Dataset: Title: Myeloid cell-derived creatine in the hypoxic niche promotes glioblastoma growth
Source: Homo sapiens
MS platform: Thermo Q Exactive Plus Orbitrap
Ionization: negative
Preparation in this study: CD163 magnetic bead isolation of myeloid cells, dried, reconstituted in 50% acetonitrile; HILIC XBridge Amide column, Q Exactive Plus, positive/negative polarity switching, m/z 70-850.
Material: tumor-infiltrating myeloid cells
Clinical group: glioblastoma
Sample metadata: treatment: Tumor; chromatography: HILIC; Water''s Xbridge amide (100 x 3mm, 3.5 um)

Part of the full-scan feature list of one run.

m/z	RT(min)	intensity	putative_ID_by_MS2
170.8335	12.10	3.5e5
173.0044	12.10	1.6e5
128.0354	12.14	8.7e5
61.9883	12.20	8.9e5
96.9695	12.24	1.4e7
60.0171	12.24	3.6e6
133.0143	12.24	8.2e5	C4H5O5-
166.0227	12.24	2.2e5
291.0836	12.30	1.6e7
89.0246	12.30	3.6e6
60.0171	12.30	3.5e6
389.0516	12.30	7.0e5
366.9869	12.30	3.4e5
329.5324	12.30	2.8e5
329.0307	12.34	1.6e7
164.0117	12.34	4.6e6
116.0718	12.34	1.3e6	C5H10NO2-
313.0531	12.34	5.6e5
378.0194	12.34	5.1e5
351.0128	12.34	3.9e5
333.0237	12.34	3.2e5
448.9896	12.34	2.4e5
464.9638	12.34	2.3e5
659.0704	12.34	2.2e5
427.0080	12.37	2.2e6
524.9844	12.37	5.0e5
60.0171	12.40	3.8e6
89.0247	12.44	4.3e6
78.9593	12.44	7.9e5
74.0249	12.44	4.8e5
96.9662	12.44	1.8e5
96.9695	12.47	2.5e7
60.0171	12.47	3.8e6
389.0611	12.47	3.2e6
92.0346	12.47	2.3e6
114.0561	12.47	1.3e6	C5H8NO2-
61.0181	12.50	1.9e6
112.0516	12.50	8.4e5
178.9728	12.50	7.0e5
60.0171	12.53	3.8e6
88.0406	12.53	2.3e6
390.9011	12.53	2.0e5
119.0350	12.57	3.0e7
194.9466	12.57	5.2e6
130.0874	12.57	1.8e6	C6H12NO2-
292.9235	12.57	1.3e6
176.9361	12.57	8.3e5
174.9471	12.57	6.0e5
232.9024	12.57	3.5e5
216.9286	12.57	3.2e5
330.8797	12.57	2.5e5
412.8829	12.57	1.9e5
428.8574	12.57	1.9e5
132.9464	12.60	3.9e5
314.9056	12.70	3.3e5
89.0247	12.74	4.5e6
92.0346	12.74	2.3e6
112.0516	12.74	8.1e5
254.9134	12.77	2.9e5
116.0717	12.90	1.3e6	C5H10NO2-
119.0309	12.97	2.4e5
61.0180	13.00	2.0e6
105.0193	13.00	2.9e5	C3H5O4-
60.0171	13.07	3.4e6
96.9694	13.11	1.1e7
119.0306	13.11	2.2e5
114.0560	13.14	1.2e6
196.9762	13.14	3.0e5
88.9883	13.17	2.9e5
119.0350	13.21	2.9e7
92.0346	13.21	2.4e6
88.0406	13.21	2.4e6
61.0180	13.24	2.2e6
116.0718	13.24	1.2e6	C5H10NO2-
96.9694	13.27	1.0e7
191.0199	13.27	4.2e6	Citric acid, C6H8O7 [M-H]-
119.0310	13.34	2.4e5
96.9695	13.37	9.7e6
89.0246	13.37	4.3e6
60.0171	13.37	3.7e6
120.0383	13.37	1.3e6
128.0354	13.37	9.5e5
112.0516	13.37	8.2e5
117.0194	13.37	2.9e5	C4H5O4-
114.0560	13.41	1.1e6
116.0717	13.51	1.3e6	C5H10NO2-
114.0561	13.61	1.2e6
119.0306	13.61	2.3e5
112.0517	13.77	8.1e5
60.0172	13.81	3.1e6
120.0384	13.84	1.2e6
89.0247	13.94	4.8e6
116.0717	13.94	1.3e6	C5H10NO2-
119.0313	13.94	1.9e5
60.0171	14.04	3.7e6
112.0517	14.04	7.7e5
114.0561	14.11	1.2e6
61.0182	14.14	2.1e6
130.0874	14.21	1.8e6	C6H12NO2-
128.0354	14.21	9.5e5
134.0473	14.21	4.5e5	C5H4N5-
92.0346	14.24	2.4e6
120.0383	14.24	1.2e6
112.0517	14.24	7.9e5
119.0307	14.28	2.1e5
61.0181	14.34	2.0e6
61.9883	14.41	8.4e5
116.0717	14.44	1.3e6	C5H10NO2-
130.0874	14.51	1.9e6	C6H12NO2-
119.0350	14.61	2.8e7
114.0561	14.65	1.2e6
60.0171	14.71	3.7e6
130.0874	14.71	1.8e6	C6H12NO2-
98.9667	14.71	8.4e5
112.0516	14.84	7.4e5
119.0350	14.91	2.7e7
61.0180	14.91	2.1e6
130.0874	14.91	1.8e6
74.0249	14.95	4.4e5
112.0516	15.01	8.1e5
116.0717	15.05	1.3e6	C5H10NO2-
61.9883	15.05	8.4e5
61.0182	15.08	2.0e6
74.0249	15.08	4.5e5
60.0171	15.11	3.5e6
114.0561	15.11	1.2e6
128.0354	15.11	9.9e5
119.0350	15.15	2.6e7
130.0874	15.15	1.8e6
60.0172	15.18	3.4e6
92.0346	15.18	2.4e6
134.0473	15.18	4.4e5	C5H4N5-
61.0180	15.21	1.9e6
61.9883	15.25	8.8e5
96.9695	15.28	4.0e6
119.0350	15.31	2.6e7
88.0406	15.31	2.1e6
96.9696	15.35	3.8e6
92.0346	15.58	2.4e6
60.0171	15.62	3.6e6
130.0874	15.62	1.7e6	C6H12NO2-
112.0516	15.62	7.8e5
101.0243	15.62	2.2e5	C4H5O3-
119.0350	15.65	2.7e7
119.0308	15.75	2.0e5
128.0354	15.78	8.8e5
61.9883	15.88	8.1e5
119.0313	15.88	1.6e5
112.0517	15.92	7.8e5
114.0561	15.95	1.1e6
74.0249	15.95	4.6e5
61.9883	16.02	8.5e5
61.0180	16.05	1.9e6
60.0171	16.15	3.7e6
116.0717	16.15	1.3e6	C5H10NO2-
114.0561	16.25	1.1e6
96.9695	16.29	3.2e6
92.0346	16.29	2.6e6
88.0407	16.29	2.2e6
119.0350	16.32	2.8e7
89.0247	16.32	4.7e6
116.0719	16.32	1.2e6	C5H10NO2-
61.0180	16.35	2.2e6
128.0354	16.39	1.0e6
60.0171	16.42	3.5e6
89.0247	16.46	4.9e6
88.0406	16.46	2.2e6
114.0561	16.46	1.1e6	C5H8NO2-
112.0517	16.46	7.7e5
89.0247	16.56	4.4e6
130.0874	16.56	1.8e6	C6H12NO2-
116.0719	16.62	1.3e6	C5H10NO2-
119.0306	16.66	2.0e5
128.0354	16.69	9.6e5
61.9883	16.72	8.3e5
96.9695	16.76	2.9e6
89.0247	16.79	4.8e6
92.0346	16.79	2.6e6
75.0089	16.79	2.8e5
119.0307	16.79	1.9e5
60.0171	16.82	3.4e6
119.0309	16.86	1.9e5
60.0171	16.92	3.4e6
114.0561	16.99	1.0e6
61.9883	16.99	8.8e5
96.9695	17.06	2.7e6
60.0171	17.19	3.2e6
92.0346	17.19	2.4e6
130.0874	17.23	1.8e6
61.9883	17.23	8.5e5
89.0247	17.26	4.8e6
116.0717	17.26	1.3e6	C5H10NO2-
114.0560	17.26	1.1e6
112.0517	17.26	6.9e5
60.0171	17.29	3.5e6
128.0354	17.33	9.2e5
112.0516	17.33	7.6e5
116.0354	17.33	2.9e5
120.0383	17.36	1.2e6
119.0309	17.39	1.9e5
